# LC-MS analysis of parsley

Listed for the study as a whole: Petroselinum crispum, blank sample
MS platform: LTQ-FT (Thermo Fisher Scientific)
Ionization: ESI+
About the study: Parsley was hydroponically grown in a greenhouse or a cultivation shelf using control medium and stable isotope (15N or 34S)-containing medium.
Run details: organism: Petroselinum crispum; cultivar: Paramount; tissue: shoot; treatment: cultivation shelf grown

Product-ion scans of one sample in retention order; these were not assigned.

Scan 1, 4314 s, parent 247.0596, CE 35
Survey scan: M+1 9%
232.0305 100

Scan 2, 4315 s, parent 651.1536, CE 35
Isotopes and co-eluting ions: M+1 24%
271.1152 100,
433.0660 5,
519.1160 56,
565.1594 5,
632.7358 3

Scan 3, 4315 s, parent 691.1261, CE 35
402.2037 12,
492.4742 12,
519.4039 12,
541.3461 15,
546.8555 13,
552.1186 16,
613.5206 14,
615.0693 14,
617.8852 18,
619.7014 36,
628.3949 21,
632.5843 12,
637.6111 14,
654.3130 35,
655.3329 15,
657.8364 20,
659.3736 16,
660.3507 20,
669.2133 18,
672.3709 100,
673.4123 85,
678.3907 12

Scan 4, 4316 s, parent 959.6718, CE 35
486.0669 37,
492.5740 28,
583.4802 42,
758.1985 29,
760.6900 44,
761.4763 49,
797.7890 88,
819.0322 29,
843.5208 29,
870.5709 31,
883.8427 100,
884.6264 29,
887.7686 31,
909.7850 25,
913.6160 24,
915.5238 57,
916.6853 34,
922.3453 44,
923.4857 23,
936.2927 52,
937.4522 79,
941.7620 33

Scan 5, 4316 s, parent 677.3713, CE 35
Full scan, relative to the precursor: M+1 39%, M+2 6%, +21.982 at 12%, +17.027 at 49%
271.1101 14,
293.3147 10,
325.1134 12,
385.4003 18,
399.2579 12,
449.0735 14,
471.3603 12,
497.2468 13,
499.3773 11,
515.4868 11,
573.5501 17,
575.2090 12,
585.4394 13,
589.1895 11,
597.4750 18,
612.9155 20,
617.1690 11,
633.5865 21,
641.4741 20,
648.7723 18,
659.3448 100,
661.3985 10

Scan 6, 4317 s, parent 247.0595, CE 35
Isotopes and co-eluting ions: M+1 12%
216.9785 3,
231.9857 100

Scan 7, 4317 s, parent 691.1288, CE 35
270.2478 24,
444.8398 10,
459.1320 11,
475.3979 13,
505.3002 9,
508.3661 24,
539.2320 11,
540.4498 12,
545.2287 10,
556.2857 12,
583.2106 18,
609.3852 19,
612.9376 15,
647.3228 16,
654.2747 11,
662.4003 18,
663.5041 16,
672.4538 100,
673.3978 50,
678.2459 16,
682.3118 22,
685.3363 9

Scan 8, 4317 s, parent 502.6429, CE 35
181.1280 11,
236.8167 16,
275.2606 13,
316.2510 14,
347.1667 26,
348.8044 14,
373.0120 22,
421.0949 15,
427.2292 17,
440.2321 14,
443.5276 24,
445.3941 12,
449.4208 16,
456.3476 14,
457.5581 17,
459.7357 37,
471.4536 12,
474.4516 23,
475.2950 12,
481.9215 11,
484.2420 100,
485.2422 74

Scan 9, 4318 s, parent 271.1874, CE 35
119.0099 4,
142.9666 7,
145.0537 6,
146.9384 5,
153.0158 30,
163.0665 4,
168.9494 4,
171.0505 9,
185.0652 6,
187.1149 5,
197.1584 6,
201.1712 4,
203.0215 12,
215.2003 11,
225.1275 10,
229.0696 22,
230.0027 9,
235.1988 3,
243.0750 23,
253.2447 100,
256.1870 9,
262.0514 11

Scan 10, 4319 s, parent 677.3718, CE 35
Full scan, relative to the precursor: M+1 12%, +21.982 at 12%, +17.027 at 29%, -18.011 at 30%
270.2717 22,
305.3312 40,
319.1776 26,
365.1846 23,
394.8154 19,
439.6528 24,
451.3113 39,
475.2501 28,
507.4042 23,
510.5541 20,
524.2849 25,
569.3620 58,
572.7012 24,
611.6407 19,
616.9003 23,
633.3057 19,
639.6906 21,
640.7555 25,
649.2366 28,
658.8253 100,
659.5878 71,
668.3544 41

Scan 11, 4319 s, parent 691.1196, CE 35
360.2515 13,
364.6911 15,
447.3835 19,
457.3384 16,
471.4210 19,
485.1417 23,
540.2646 25,
544.6504 14,
555.5507 14,
593.1351 14,
594.5438 15,
629.3311 16,
630.5046 17,
647.2159 53,
655.5452 22,
658.8953 20,
663.4882 26,
664.2675 16,
672.2031 50,
673.4410 100,
674.3582 15,
681.6106 51

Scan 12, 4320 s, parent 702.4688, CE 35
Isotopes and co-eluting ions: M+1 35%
399.3984 12,
400.3168 23,
408.3089 16,
422.3850 20,
446.2378 13,
461.7101 19,
540.3555 22,
559.5588 22,
571.3526 29,
575.1440 15,
603.6717 13,
608.7999 28,
618.3339 26,
640.4979 28,
656.6839 17,
658.6492 18,
671.1613 27,
674.7325 26,
682.9147 28,
683.7527 36,
684.5078 100,
685.7099 22

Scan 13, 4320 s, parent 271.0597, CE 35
144.9104 11,
153.0470 49,
156.8923 11,
159.0806 8,
170.9754 10,
183.0465 6,
193.2405 10,
203.0707 22,
211.1714 17,
213.1270 14,
215.2402 7,
225.1780 14,
227.2341 13,
229.0865 33,
230.0622 7,
235.2420 11,
239.1146 6,
243.1794 24,
249.8959 13,
252.1462 15,
253.1811 100,
254.7351 6

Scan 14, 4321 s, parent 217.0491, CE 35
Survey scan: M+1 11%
173.0965 13,
189.0682 4,
202.0168 100

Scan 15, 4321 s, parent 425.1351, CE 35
211.2466 9,
216.9760 16,
220.9772 8,
245.1142 8,
290.1347 10,
293.2570 14,
317.1242 18,
331.1486 9,
351.3210 8,
364.3402 16,
365.3165 17,
371.3815 9,
378.9779 14,
380.7053 12,
383.8402 16,
389.3713 13,
394.3142 8,
396.3291 7,
401.4720 8,
406.3351 69,
407.3518 100,
415.8079 28

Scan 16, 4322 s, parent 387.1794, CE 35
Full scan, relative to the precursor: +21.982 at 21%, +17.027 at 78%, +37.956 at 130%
119.0136 39,
126.9180 44,
136.9863 12,
144.9739 14,
201.1643 35,
223.2401 20,
233.0870 24,
245.1254 20,
261.2249 10,
263.0607 38,
265.1964 31,
279.0636 13,
281.1355 100,
313.1252 10,
327.1654 9,
330.7732 10,
341.3320 12,
346.2509 9,
351.2898 13,
355.3288 17,
368.3825 37,
369.2275 74

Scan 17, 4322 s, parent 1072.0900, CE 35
715.5135 34,
792.5398 43,
815.7042 34,
822.7653 13,
880.5182 27,
896.7407 9,
906.5695 11,
908.6053 100,
924.7805 26,
927.7524 37,
979.9081 17,
991.2894 14,
993.4092 24,
1011.6990 21,
1027.0619 21,
1028.4248 36,
1035.5681 22,
1041.5667 18,
1044.3707 20,
1046.0428 16,
1053.5840 17,
1054.9395 18

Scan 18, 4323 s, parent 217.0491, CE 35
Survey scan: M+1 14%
172.9932 13,
189.0854 5,
202.0015 100

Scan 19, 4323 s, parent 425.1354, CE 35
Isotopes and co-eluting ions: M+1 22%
261.1888 15,
307.2901 15,
315.7656 11,
317.3221 7,
335.7940 7,
343.0861 7,
347.2250 7,
351.1524 8,
355.7144 14,
358.1735 7,
365.0998 19,
367.2941 21,
378.3503 10,
379.3071 22,
383.9346 7,
389.2644 16,
395.0316 9,
396.1287 8,
397.0800 12,
406.2959 70,
407.3603 100,
415.6942 18

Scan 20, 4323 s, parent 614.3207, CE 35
226.2453 18,
298.2499 15,
310.3794 15,
369.2797 17,
402.0995 23,
432.8519 20,
467.4550 12,
479.2944 16,
484.1998 13,
502.4814 23,
529.2687 15,
551.2851 14,
553.4117 22,
560.4002 16,
567.7285 14,
569.2312 13,
578.6806 18,
581.6318 13,
582.2913 17,
595.4746 55,
596.4243 100,
604.9418 30

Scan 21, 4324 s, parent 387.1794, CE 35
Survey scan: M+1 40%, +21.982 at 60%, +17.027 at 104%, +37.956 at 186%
118.9793 42,
127.0175 43,
137.0423 10,
145.0538 18,
165.0229 4,
191.0468 6,
201.0477 40,
203.0262 7,
213.1250 5,
214.9860 8,
223.0281 4,
233.0764 28,
245.1219 15,
261.2884 3,
263.1173 46,
265.1872 42,
281.1358 100,
327.2156 6,
351.2175 6,
355.1087 4,
369.3063 51,
378.2871 4

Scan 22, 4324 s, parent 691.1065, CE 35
255.0152 11,
270.3312 17,
332.3659 11,
361.2366 10,
420.3578 25,
469.5571 10,
518.4246 9,
524.2078 11,
541.3716 14,
556.3301 10,
583.0042 16,
606.4702 12,
633.8824 14,
640.3753 17,
645.2786 12,
654.4064 28,
657.3475 12,
658.1072 14,
659.4086 11,
662.1343 14,
672.5331 100,
673.4078 33

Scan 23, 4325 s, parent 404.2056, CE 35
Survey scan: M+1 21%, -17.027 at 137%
341.3233 5,
344.3312 3,
355.1235 4,
358.3434 3,
363.2593 4,
369.2206 3,
376.2248 5,
385.3255 7,
387.2656 100

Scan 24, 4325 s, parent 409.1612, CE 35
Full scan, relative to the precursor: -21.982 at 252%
229.1621 4,
251.1230 3,
289.2513 47,
300.1906 5,
307.2497 4,
315.3616 6,
321.1514 4,
333.0280 6,
333.9005 7,
334.8535 3,
349.3193 12,
351.3475 3,
363.3690 9,
368.0658 4,
372.3499 6,
379.2223 5,
390.4304 100,
391.3448 60,
392.4271 8,
400.2164 5,
400.8555 5

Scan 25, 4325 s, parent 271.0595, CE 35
77.0415 4,
129.0599 6,
143.0034 4,
147.1214 4,
150.9999 4,
153.0024 19,
159.0477 4,
171.0924 8,
185.0289 4,
192.1213 4,
193.1656 7,
199.2352 8,
202.9741 14,
210.9778 5,
215.0793 4,
225.0461 13,
229.1110 16,
230.0973 8,
243.0078 23,
253.0276 100,
254.0413 6,
262.2411 7

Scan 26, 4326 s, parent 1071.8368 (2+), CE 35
596.4241 7,
741.3113 10,
891.5294 47,
911.4963 21,
916.1509 44,
989.5244 10,
1006.7728 9,
1027.7758 13,
1053.7095 100,
1054.5504 7,
1064.2356 99

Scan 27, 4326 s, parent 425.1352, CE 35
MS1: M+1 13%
225.2139 10,
267.1200 10,
281.1803 12,
285.1094 10,
290.2545 11,
307.0894 10,
309.0561 9,
318.1439 10,
326.1508 11,
328.3097 15,
344.9611 16,
351.3185 14,
353.3461 10,
365.1260 27,
366.2362 14,
367.3904 25,
370.3570 13,
389.2958 19,
390.2649 11,
407.3681 100,
408.3415 88,
416.3698 18

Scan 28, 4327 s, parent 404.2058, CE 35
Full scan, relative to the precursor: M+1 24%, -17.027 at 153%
387.0433 100

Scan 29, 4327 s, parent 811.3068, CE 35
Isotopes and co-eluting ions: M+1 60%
361.2246 18,
363.3349 16,
421.1797 22,
424.8411 34,
451.7211 16,
531.6264 17,
548.4618 24,
584.7075 16,
631.6255 26,
655.5527 16,
656.4341 18,
662.1749 30,
663.4146 41,
676.5334 27,
736.2485 29,
749.4268 20,
767.7321 19,
774.7346 38,
775.7977 22,
792.5163 100,
793.2512 52,
802.2989 17

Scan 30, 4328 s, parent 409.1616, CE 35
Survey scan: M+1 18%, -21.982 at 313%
175.1143 4,
237.0102 4,
247.2618 3,
289.1407 100,
290.2390 3,
308.0376 4,
309.2727 4,
315.2826 6,
321.1950 3,
332.7744 3,
338.3203 5,
347.4082 4,
349.0529 5,
350.7897 5,
363.2582 8,
372.4297 10,
373.2125 5,
374.3544 4,
379.1362 12,
390.4366 92,
391.3903 81,
392.2525 5
